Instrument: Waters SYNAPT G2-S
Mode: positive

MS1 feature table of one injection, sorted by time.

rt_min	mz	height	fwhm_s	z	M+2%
12.27	361.367	6.8e2	181	-	-
12.27	195.123	5.5e2	157	-	-
12.27	689.196	5.0e2	234	-	-
12.27	253.191	3.5e2	32	-	-
12.27	496.417	3.3e2	28	-	-
12.27	223.218	1.7e2	25	-	-
12.35	310.148	4.9e2	16	-	-
12.35	225.196	3.7e2	65	-	-
12.35	236.149	3.4e2	28	-	-
12.35	564.358	3.1e2	72	-	-
12.35	254.139	2.9e2	129	-	-
12.41	409.083	1.1e3	12	-	-
12.41	296.170	9.4e2	80	-	-
12.41	132.102	7.4e2	285	-	-
12.41	837.224	6.2e2	61	-	-
12.41	375.098	6.2e2	222	-	-
12.41	102.055	5.0e2	17	-	-
12.41	154.087	4.4e2	197	-	-
12.41	371.098	4.4e2	41	-	-
12.41	415.252	3.5e2	45	-	-
12.41	212.202	3.1e2	48	-	-
12.41	164.092	3.1e2	121	-	-
12.41	223.063	3.1e2	106	-	-
12.41	212.988	2.2e2	40	-	-
12.47	538.127	1.0e3	15	-	-
12.47	130.050	6.9e2	20	-	-
12.47	177.112	4.9e2	17	-	-
12.47	164.128	4.7e2	61	-	-
12.47	722.518	4.6e2	93	-	-
12.47	299.019	4.4e2	45	-	-
12.47	297.045	4.2e2	56	-	-
12.47	538.166	3.9e2	98	-	-
12.47	220.170	2.8e2	36	-	-
12.47	207.149	2.6e2	25	-	-
12.47	211.915	2.5e2	61	-	-
12.47	307.197	2.4e2	23	-	-
12.55	252.171	9.3e2	120	-	-
12.55	219.051	6.9e2	174	-	-
12.55	401.237	5.8e2	129	-	-
12.55	224.165	4.7e2	73	-	-
